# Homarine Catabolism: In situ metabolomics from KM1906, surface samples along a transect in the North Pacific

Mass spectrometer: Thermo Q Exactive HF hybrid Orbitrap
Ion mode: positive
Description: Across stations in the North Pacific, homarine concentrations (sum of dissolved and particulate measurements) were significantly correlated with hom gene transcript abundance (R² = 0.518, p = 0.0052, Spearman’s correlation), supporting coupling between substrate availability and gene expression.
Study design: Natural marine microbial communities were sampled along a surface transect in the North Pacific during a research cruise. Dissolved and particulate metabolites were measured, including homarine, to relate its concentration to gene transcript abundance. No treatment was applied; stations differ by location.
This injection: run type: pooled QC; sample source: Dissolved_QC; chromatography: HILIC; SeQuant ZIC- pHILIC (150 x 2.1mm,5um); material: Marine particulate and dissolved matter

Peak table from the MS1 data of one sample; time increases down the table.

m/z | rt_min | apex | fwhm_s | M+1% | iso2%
174.131 | 11.95 | 1.8e4 | 38 | - | -
122.007 | 11.96 | 5.8e4 | 81 | - | -
106.972 | 11.96 | 1.7e4 | 34 | - | -
402.884 | 11.99 | 3.2e4 | 27 | - | -
250.892 | 12.03 | 1.7e4 | 16 | - | -
85.052 | 12.04 | 5.4e4 | 7 | - | -
192.024 | 12.04 | 3.0e4 | 14 | - | -
107.061 | 12.04 | 2.6e4 | 12 | - | -
86.097 | 12.04 | 2.4e4 | 33 | - | -
129.957 | 12.04 | 2.1e4 | 50 | - | -
82.053 | 12.04 | 1.9e4 | 26 | - | -
262.901 | 12.04 | 1.7e4 | 27 | - | -
96.056 | 12.06 | 5.9e4 | 11 | - | -
97.040 | 12.06 | 5.0e4 | 23 | - | -
84.045 | 12.06 | 3.3e4 | 14 | - | -
214.006 | 12.06 | 2.4e4 | 14 | - | -
97.051 | 12.06 | 2.2e4 | 12 | - | -
85.077 | 12.06 | 2.1e4 | 16 | - | -
144.081 | 12.06 | 2.0e4 | 13 | - | -
321.914 | 12.06 | 1.9e4 | 27 | - | -
318.897 | 12.06 | 1.8e4 | 23 | - | -
473.898 | 12.06 | 1.7e4 | 31 | - | -
240.919 | 12.07 | 6.4e4 | 163 | - | -
120.056 | 12.07 | 4.5e4 | 12 | - | -
353.906 | 12.07 | 2.6e4 | 60 | - | -
375.888 | 12.07 | 2.3e4 | 23 | - | -
478.866 | 12.09 | 6.0e4 | 48 | - | -
275.928 | 12.09 | 5.0e4 | 46 | - | -
130.050 | 12.09 | 4.4e4 | 15 | - | -
536.166 | 12.09 | 2.4e4 | 34 | - | -
124.041 | 12.09 | 2.1e4 | 20 | - | -
70.041 | 12.09 | 1.8e4 | 11 | - | -
378.863 | 12.11 | 5.0e4 | 56 | - | -
268.893 | 12.11 | 4.7e4 | 35 | - | -
102.055 | 12.11 | 2.2e4 | 10 | - | -
166.065 | 12.11 | 2.1e4 | 23 | - | -
374.854 | 12.11 | 1.9e4 | 14 | - | -
183.161 | 12.12 | 2.0e4 | 62 | - | -
302.882 | 12.12 | 1.9e4 | 35 | - | -
168.029 | 12.12 | 1.9e4 | 15 | - | -
274.996 | 12.12 | 1.8e4 | 16 | - | -
316.955 | 12.14 | 1.9e4 | 36 | - | -
360.852 | 12.14 | 1.7e4 | 23 | - | -
120.973 | 12.15 | 4.3e4 | 55 | - | -
259.951 | 12.15 | 1.9e4 | 44 | - | -
210.040 | 12.17 | 2.5e4 | 14 | - | -
162.053 | 12.17 | 2.1e4 | 12 | - | -
73.066 | 12.17 | 1.8e4 | 21 | - | -
314.147 | 12.17 | 1.7e4 | 35 | - | -
60.058 | 12.18 | 4.7e4 | 15 | - | -
136.950 | 12.18 | 4.0e4 | 64 | - | -
274.910 | 12.18 | 3.9e4 | 28 | - | -
280.900 | 12.18 | 3.6e4 | 39 | - | -
438.830 | 12.18 | 2.4e4 | 76 | - | -
296.918 | 12.18 | 2.4e4 | 50 | - | -
127.087 | 12.18 | 2.3e4 | 34 | - | -
202.934 | 12.18 | 2.3e4 | 30 | - | -
482.837 | 12.18 | 2.0e4 | 9 | - | -
334.090 | 12.18 | 1.9e4 | 48 | - | -
360.181 | 12.18 | 1.9e4 | 34 | - | -
178.986 | 12.18 | 1.8e4 | 21 | - | -
228.105 | 12.18 | 1.7e4 | 50 | - | -
68.050 | 12.18 | 1.7e4 | 32 | - | -
382.130 | 12.20 | 1.0e5 | 4 | - | -
195.088 | 12.20 | 8.9e4 | 6 | - | -
354.099 | 12.20 | 8.1e4 | 11 | - | -
141.114 | 12.20 | 6.0e4 | 119 | - | -
176.103 | 12.20 | 6.0e4 | 16 | - | -
203.956 | 12.20 | 5.3e4 | 88 | - | -
272.143 | 12.20 | 5.0e4 | 5 | - | -
159.077 | 12.20 | 4.2e4 | 15 | - | -
198.085 | 12.20 | 3.3e4 | 14 | - | -
73.077 | 12.20 | 3.2e4 | 7 | - | -
115.087 | 12.20 | 3.1e4 | 8 | - | -
178.009 | 12.20 | 2.3e4 | 19 | - | -
107.086 | 12.20 | 2.3e4 | 9 | - | -
447.348 | 12.20 | 2.2e4 | 33 | - | -
436.343 | 12.20 | 2.0e4 | 23 | - | -
475.894 | 12.20 | 1.9e4 | 42 | - | -
219.098 | 12.20 | 1.8e4 | 14 | - | -
230.175 | 12.20 | 1.7e4 | 8 | - | -
116.053 | 12.21 | 2.2e4 | 48 | - | -
198.149 | 12.21 | 1.7e4 | 8 | - | -
401.888 | 12.23 | 5.3e4 | 61 | - | -
322.867 | 12.23 | 2.9e4 | 47 | - | -
140.126 | 12.23 | 2.5e4 | 24 | - | -
198.950 | 12.23 | 2.4e4 | 77 | - | -
452.881 | 12.24 | 3.7e4 | 43 | - | -
92.071 | 12.24 | 2.8e4 | 11 | - | -
314.887 | 12.24 | 2.3e4 | 50 | - | -
100.040 | 12.24 | 1.9e4 | 15 | - | -
552.872 | 12.24 | 1.8e4 | 13 | - | -
199.991 | 12.24 | 1.8e4 | 8 | - | -
171.960 | 12.24 | 1.8e4 | 11 | - | -
212.033 | 12.24 | 1.7e4 | 44 | - | -
77.039 | 12.26 | 5.1e4 | 64 | - | -
186.944 | 12.26 | 5.1e4 | 35 | - | -
268.250 | 12.26 | 4.0e4 | 48 | - | -
97.017 | 12.26 | 2.1e4 | 13 | - | -
230.248 | 12.26 | 2.0e4 | 38 | - | -
155.107 | 12.26 | 1.9e4 | 16 | - | -
300.885 | 12.28 | 8.9e4 | 89 | - | -
134.045 | 12.28 | 4.4e4 | 15 | - | -
315.921 | 12.28 | 3.8e4 | 79 | - | -
124.041 | 12.28 | 2.9e4 | 33 | - | -
210.197 | 12.28 | 2.1e4 | 24 | - | -
473.113 | 12.29 | 2.4e4 | 24 | - | -
140.082 | 12.29 | 2.0e4 | 56 | - | -
378.903 | 12.29 | 1.8e4 | 14 | - | -
275.143 | 12.29 | 1.7e4 | 34 | - | -
288.290 | 12.29 | 1.7e4 | 15 | - | -
258.917 | 12.31 | 2.2e4 | 72 | - | -
469.115 | 12.31 | 1.9e4 | 6 | - | -
138.066 | 12.31 | 1.8e4 | 34 | - | -
213.078 | 12.32 | 1.8e4 | 23 | - | -
66.035 | 12.32 | 1.7e4 | 20 | - | -
134.081 | 12.34 | 2.0e4 | 7 | - | -
169.122 | 12.34 | 1.9e4 | 50 | - | -
188.128 | 12.34 | 1.9e4 | 12 | - | -
148.040 | 12.34 | 1.9e4 | 12 | - | -
358.202 | 12.35 | 2.2e4 | 52 | - | -
152.128 | 12.35 | 2.0e4 | 21 | - | -
142.038 | 12.37 | 2.2e4 | 12 | - | -
89.060 | 12.37 | 1.8e4 | 36 | - | -
153.091 | 12.38 | 1.8e4 | 19 | - | -
629.094 | 12.40 | 3.1e4 | 17 | - | -
73.066 | 12.40 | 2.2e4 | 16 | - | -
133.134 | 12.40 | 1.9e4 | 28 | - | -
213.278 | 12.40 | 1.7e4 | 27 | - | -
434.138 | 12.41 | 9.1e4 | 16 | - | -
418.160 | 12.41 | 4.4e4 | 14 | - | -
398.125 | 12.41 | 4.3e4 | 15 | - | -
477.106 | 12.41 | 3.9e4 | 16 | - | -
455.124 | 12.41 | 2.3e4 | 16 | - | -
234.116 | 12.41 | 2.1e4 | 18 | - | -
329.280 | 12.41 | 2.1e4 | 22 | - | -
433.104 | 12.43 | 6.6e4 | 17 | - | -
545.111 | 12.43 | 4.9e4 | 10 | - | -
189.060 | 12.43 | 3.8e4 | 19 | - | -
227.016 | 12.43 | 2.7e4 | 15 | - | -
392.117 | 12.43 | 2.4e4 | 15 | - | -
238.108 | 12.43 | 2.4e4 | 16 | - | -
455.086 | 12.43 | 2.4e4 | 18 | - | -
135.067 | 12.43 | 2.0e4 | 31 | - | -
439.108 | 12.43 | 2.0e4 | 7 | - | -
160.181 | 12.43 | 1.9e4 | 13 | - | -
179.064 | 12.43 | 1.9e4 | 6 | - | -
132.077 | 12.43 | 1.8e4 | 33 | - | -
174.113 | 12.43 | 1.8e4 | 21 | - | -
373.196 | 12.43 | 1.7e4 | 12 | - | -
230.175 | 12.43 | 1.7e4 | 18 | - | -
417.126 | 12.45 | 3.3e4 | 17 | - | -
415.102 | 12.45 | 2.0e4 | 6 | - | -
182.027 | 12.45 | 1.8e4 | 20 | - | -
69.045 | 12.46 | 1.0e5 | 5 | - | -
272.143 | 12.46 | 3.6e4 | 5 | - | -
462.124 | 12.46 | 3.3e4 | 18 | - | -
289.249 | 12.46 | 2.1e4 | 12 | - | -
252.144 | 12.46 | 2.0e4 | 16 | - | -
481.121 | 12.46 | 1.9e4 | 11 | - | -
246.099 | 12.46 | 1.7e4 | 30 | - | -
131.118 | 12.48 | 6.4e4 | 200 | - | -
755.044 | 12.48 | 2.0e4 | 11 | - | -
337.154 | 12.49 | 6.0e4 | 13 | - | -
726.348 | 12.49 | 5.0e4 | 11 | - | -
89.042 | 12.49 | 3.4e4 | 12 | - | -
495.117 | 12.49 | 3.0e4 | 12 | - | -
460.125 | 12.49 | 2.8e4 | 18 | - | -
815.285 | 12.49 | 2.4e4 | 7 | - | -
128.082 | 12.49 | 2.2e4 | 86 | - | -
588.234 | 12.51 | 8.0e4 | 13 | - | -
374.195 | 12.51 | 4.9e4 | 14 | - | -
77.039 | 12.51 | 4.6e4 | 16 | - | -
375.140 | 12.51 | 4.5e4 | 14 | - | -
241.060 | 12.51 | 2.2e4 | 36 | - | -
102.046 | 12.51 | 1.9e4 | 16 | - | -
459.095 | 12.51 | 1.7e4 | 11 | - | -
400.222 | 12.52 | 7.6e4 | 16 | - | -
730.300 | 12.52 | 4.0e4 | 14 | - | -
520.176 | 12.52 | 2.9e4 | 10 | - | -
227.260 | 12.52 | 2.1e4 | 44 | - | -
370.184 | 12.52 | 2.0e4 | 16 | - | -
649.109 | 12.54 | 3.0e4 | 18 | - | -
537.146 | 12.54 | 2.6e4 | 8 | - | -
435.105 | 12.54 | 1.8e4 | 13 | - | -
88.088 | 12.54 | 1.8e4 | 13 | - | -
140.144 | 12.54 | 1.7e4 | 65 | - | -
362.971 | 12.54 | 1.7e4 | 10 | - | -
224.015 | 12.55 | 4.8e4 | 12 | - | -
515.163 | 12.55 | 4.0e4 | 9 | - | -
176.067 | 12.55 | 2.6e4 | 15 | - | -
248.030 | 12.55 | 2.3e4 | 11 | - | -
390.964 | 12.55 | 1.9e4 | 23 | - | -
198.149 | 12.55 | 1.8e4 | 11 | - | -
543.163 | 12.57 | 6.3e4 | 12 | - | -
227.082 | 12.57 | 2.6e4 | 8 | - | -
475.110 | 12.57 | 2.3e4 | 45 | - | -
89.080 | 12.57 | 2.1e4 | 46 | - | -
184.980 | 12.57 | 2.1e4 | 13 | - | -
469.115 | 12.57 | 2.0e4 | 58 | - | -
360.988 | 12.57 | 1.9e4 | 62 | - | -
222.981 | 12.57 | 1.9e4 | 10 | - | -
202.033 | 12.58 | 4.3e4 | 10 | - | -
265.041 | 12.58 | 3.5e4 | 11 | - | -
294.971 | 12.58 | 3.1e4 | 19 | - | -
544.214 | 12.58 | 3.0e4 | 12 | - | -
174.131 | 12.58 | 2.3e4 | 61 | - | -
355.021 | 12.58 | 1.9e4 | 9 | - | -
311.057 | 12.60 | 8.8e4 | 7 | - | -
571.152 | 12.60 | 6.7e4 | 8 | - | -
226.048 | 12.60 | 4.0e4 | 14 | - | -
260.056 | 12.60 | 3.8e4 | 12 | - | -
593.134 | 12.60 | 2.4e4 | 11 | - | -
204.979 | 12.60 | 2.3e4 | 14 | - | -
305.040 | 12.60 | 1.7e4 | 7 | - | -
549.170 | 12.62 | 5.6e4 | 9 | - | -
243.060 | 12.62 | 5.1e4 | 12 | - | -
333.039 | 12.62 | 4.9e4 | 9 | - | -
264.007 | 12.62 | 4.2e4 | 14 | - | -
242.025 | 12.62 | 2.7e4 | 15 | - | -
344.076 | 12.62 | 1.8e4 | 76 | - | -
228.998 | 12.63 | 1.0e5 | 15 | - | -
208.050 | 12.63 | 2.0e4 | 10 | - | -
162.998 | 12.65 | 2.3e4 | 10 | - | -
272.987 | 12.65 | 1.9e4 | 7 | - | -
361.029 | 12.66 | 2.7e4 | 8 | - | -
329.979 | 12.66 | 2.4e4 | 16 | - | -
172.024 | 12.68 | 3.2e4 | 15 | - | -
383.010 | 12.68 | 3.1e4 | 8 | - | -
313.984 | 12.68 | 1.7e4 | 11 | - | -
218.990 | 12.68 | 1.7e4 | 8 | - | -
190.057 | 12.69 | 4.0e4 | 13 | - | -
189.051 | 12.69 | 1.7e4 | 14 | - | -
215.988 | 12.71 | 3.4e4 | 15 | - | -
354.051 | 12.71 | 1.8e4 | 7 | - | -
278.969 | 12.72 | 3.9e4 | 12 | - | -
258.022 | 12.72 | 2.9e4 | 12 | - | -
273.986 | 12.72 | 2.5e4 | 12 | - | -
411.000 | 12.72 | 2.3e4 | 6 | - | -
293.031 | 12.72 | 2.0e4 | 16 | - | -
236.039 | 12.72 | 2.0e4 | 9 | - | -
197.009 | 12.72 | 1.7e4 | 20 | - | -
128.144 | 12.74 | 2.0e4 | 38 | - | -
96.056 | 12.75 | 5.0e4 | 11 | - | -
137.057 | 12.75 | 2.4e4 | 14 | - | -
159.022 | 12.75 | 1.9e4 | 7 | - | -
228.105 | 12.75 | 1.8e4 | 72 | - | -
87.067 | 12.75 | 1.8e4 | 16 | - | -
329.280 | 12.75 | 1.8e4 | 6 | - | -
73.085 | 12.75 | 1.7e4 | 13 | - | -
97.051 | 12.77 | 2.0e4 | 12 | - | -
280.163 | 12.79 | 1.7e4 | 55 | - | -
141.051 | 12.80 | 5.5e4 | 241 | - | -
153.077 | 12.80 | 2.1e4 | 281 | - | -
300.977 | 12.80 | 2.1e4 | 55 | - | -
128.107 | 12.80 | 1.7e4 | 61 | - | -
77.039 | 12.82 | 5.2e4 | 11 | - | -
212.056 | 12.82 | 3.0e4 | 13 | - | -
156.991 | 12.82 | 2.8e4 | 33 | - | -
100.040 | 12.82 | 2.1e4 | 41 | - | -
314.147 | 12.82 | 2.0e4 | 59 | - | -
60.058 | 12.83 | 3.6e4 | 6 | - | -
456.883 | 12.83 | 2.0e4 | 11 | - | -
95.019 | 12.83 | 1.7e4 | 73 | - | -
135.067 | 12.83 | 1.7e4 | 26 | - | -
404.859 | 12.85 | 1.8e4 | 48 | - | -
229.200 | 12.85 | 1.8e4 | 9 | - | -
399.347 | 12.85 | 1.7e4 | 10 | - | -
300.885 | 12.86 | 7.9e4 | 70 | - | -
469.939 | 12.86 | 3.1e4 | 120 | - | -
155.107 | 12.86 | 1.9e4 | 13 | - | -
275.143 | 12.86 | 1.7e4 | 37 | - | -
226.937 | 12.88 | 2.2e4 | 34 | - | -
220.932 | 12.88 | 1.8e4 | 13 | - | -
304.937 | 12.88 | 1.8e4 | 64 | - | -
346.982 | 12.88 | 1.7e4 | 21 | - | -
198.950 | 12.89 | 2.4e4 | 66 | - | -
244.933 | 12.89 | 1.9e4 | 6 | - | -
66.035 | 12.89 | 1.8e4 | 44 | - | -
419.047 | 12.89 | 1.7e4 | 6 | - | -
186.944 | 12.91 | 6.5e4 | 77 | - | -
280.900 | 12.91 | 3.6e4 | 24 | - | -
93.045 | 12.91 | 1.9e4 | 26 | - | -
357.880 | 12.91 | 1.8e4 | 26 | - | -
227.262 | 12.91 | 1.8e4 | 10 | - | -
211.097 | 12.91 | 1.7e4 | 29 | - | -
275.928 | 12.94 | 4.0e4 | 35 | - | -
202.934 | 12.94 | 2.6e4 | 71 | - | -
138.066 | 12.94 | 1.9e4 | 24 | - | -
358.877 | 12.94 | 1.8e4 | 19 | - | -
218.937 | 12.95 | 9.3e4 | 78 | - | -
315.921 | 12.95 | 3.7e4 | 20 | - | -
274.894 | 12.95 | 3.6e4 | 56 | - | -
378.863 | 12.95 | 3.6e4 | 63 | - | -
124.041 | 12.95 | 2.9e4 | 48 | - | -
351.938 | 12.95 | 2.8e4 | 19 | - | -
380.859 | 12.95 | 2.2e4 | 24 | - | -
208.935 | 12.95 | 2.0e4 | 36 | - | -
318.899 | 12.95 | 1.9e4 | 45 | - | -
274.937 | 12.95 | 1.9e4 | 7 | - | -
141.139 | 12.97 | 3.2e4 | 151 | - | -
296.918 | 12.97 | 2.9e4 | 69 | - | -
298.909 | 12.97 | 2.4e4 | 48 | - | -
356.881 | 12.99 | 7.1e4 | 42 | - | -
136.950 | 12.99 | 4.9e4 | 83 | - | -
475.894 | 12.99 | 2.3e4 | 10 | - | -
358.202 | 12.99 | 2.2e4 | 58 | - | -
116.053 | 12.99 | 2.2e4 | 163 | - | -
502.882 | 12.99 | 2.1e4 | 6 | - | -
314.886 | 12.99 | 2.1e4 | 53 | - | -
77.039 | 13.00 | 4.6e4 | 10 | - | -
124.043 | 13.02 | 2.1e4 | 5 | - | -
241.004 | 13.02 | 1.9e4 | 57 | - | -
113.071 | 13.02 | 1.8e4 | 15 | - | -
129.077 | 13.03 | 5.7e4 | 161 | - | -
274.910 | 13.03 | 5.3e4 | 68 | - | -
120.973 | 13.03 | 5.0e4 | 81 | - | -
60.058 | 13.03 | 4.0e4 | 9 | - | -
338.870 | 13.03 | 2.8e4 | 67 | - | -
473.113 | 13.03 | 2.5e4 | 39 | - | -
105.034 | 13.03 | 2.3e4 | 44 | - | -
480.862 | 13.03 | 2.2e4 | 22 | - | -
258.916 | 13.03 | 2.0e4 | 27 | - | -
212.033 | 13.03 | 1.9e4 | 70 | - | -
278.995 | 13.03 | 1.9e4 | 29 | - | -
122.007 | 13.05 | 6.6e4 | 83 | - | -
240.919 | 13.05 | 6.1e4 | 74 | - | -
167.107 | 13.05 | 2.4e4 | 31 | - | -
322.867 | 13.05 | 2.3e4 | 73 | - | -
195.122 | 13.05 | 2.1e4 | 34 | - | -
304.248 | 13.05 | 2.1e4 | 45 | - | -
122.072 | 13.05 | 1.8e4 | 12 | - | -
88.022 | 13.05 | 1.8e4 | 44 | - | -
140.144 | 13.06 | 1.7e4 | 70 | - | -
272.143 | 13.08 | 3.2e4 | 5 | - | -
299.943 | 13.08 | 1.9e4 | 74 | - | -
96.958 | 13.09 | 9.7e4 | 84 | - | -
76.076 | 13.09 | 3.2e4 | 19 | - | -
252.046 | 13.09 | 3.1e4 | 26 | - | -
440.907 | 13.09 | 2.0e4 | 41 | - | -
452.881 | 13.11 | 4.6e4 | 76 | - | -
417.050 | 13.11 | 2.3e4 | 34 | - | -
213.078 | 13.11 | 1.9e4 | 12 | - | -
344.076 | 13.11 | 1.7e4 | 19 | - | -
77.039 | 13.12 | 5.3e4 | 57 | - | -
278.995 | 13.12 | 1.8e4 | 13 | - | -
125.038 | 13.16 | 3.9e4 | 214 | - | -
502.881 | 13.16 | 2.1e4 | 19 | - | -
227.263 | 13.16 | 2.0e4 | 15 | - | -
416.374 | 13.16 | 1.7e4 | 41 | - | -
60.058 | 13.17 | 4.2e4 | 50 | - | -
360.181 | 13.17 | 2.2e4 | 25 | - | -
334.945 | 13.17 | 1.9e4 | 6 | - | -
178.993 | 13.17 | 1.8e4 | 12 | - | -
117.139 | 13.19 | 1.9e4 | 37 | - | -
398.913 | 13.19 | 1.9e4 | 65 | - | -
478.866 | 13.20 | 5.1e4 | 70 | - | -
289.249 | 13.20 | 1.8e4 | 6 | - | -
438.829 | 13.20 | 1.7e4 | 7 | - | -
425.267 | 13.22 | 2.4e4 | 7 | - | -
191.111 | 13.22 | 1.9e4 | 6 | - | -
340.882 | 13.22 | 1.7e4 | 25 | - | -
227.201 | 13.23 | 1.7e4 | 47 | - | -
447.348 | 13.25 | 1.7e4 | 36 | - | -
135.067 | 13.25 | 1.7e4 | 5 | - | -
399.891 | 13.26 | 5.6e4 | 77 | - | -
473.898 | 13.26 | 2.2e4 | 30 | - | -
155.107 | 13.26 | 2.1e4 | 19 | - | -
412.889 | 13.26 | 1.9e4 | 13 | - | -
256.264 | 13.28 | 7.2e4 | 135 | - | -
474.894 | 13.28 | 6.0e4 | 93 | - | -
382.877 | 13.28 | 5.6e4 | 72 | - | -
401.888 | 13.28 | 4.9e4 | 75 | - | -
279.903 | 13.28 | 2.7e4 | 57 | - | -
380.859 | 13.28 | 1.8e4 | 40 | - | -
322.910 | 13.29 | 7.6e4 | 95 | - | -
191.988 | 13.29 | 3.1e4 | 10 | - | -
419.047 | 13.29 | 1.7e4 | 24 | - | -
318.939 | 13.31 | 4.4e4 | 33 | - | -
395.920 | 13.33 | 3.5e4 | 40 | - | -
457.880 | 13.33 | 2.4e4 | 37 | - | -
366.374 | 13.33 | 1.9e4 | 18 | - | -
390.965 | 13.33 | 1.8e4 | 68 | - | -
123.117 | 13.33 | 1.8e4 | 34 | - | -
393.958 | 13.33 | 1.7e4 | 9 | - | -
257.267 | 13.34 | 1.7e4 | 30 | - | -
402.884 | 13.36 | 4.0e4 | 54 | - | -
422.870 | 13.37 | 4.8e4 | 67 | - | -
536.166 | 13.37 | 2.7e4 | 47 | - | -
479.864 | 13.37 | 2.3e4 | 73 | - | -
552.872 | 13.37 | 2.1e4 | 76 | - | -
289.248 | 13.37 | 2.0e4 | 8 | - | -
323.910 | 13.37 | 1.8e4 | 46 | - | -
214.906 | 13.37 | 1.7e4 | 44 | - | -
391.961 | 13.39 | 7.3e4 | 163 | - | -
304.900 | 13.39 | 4.5e4 | 38 | - | -
375.938 | 13.39 | 3.3e4 | 78 | - | -
122.097 | 13.39 | 2.4e4 | 19 | - | -
258.916 | 13.39 | 1.8e4 | 39 | - | -
321.914 | 13.40 | 2.6e4 | 60 | - | -
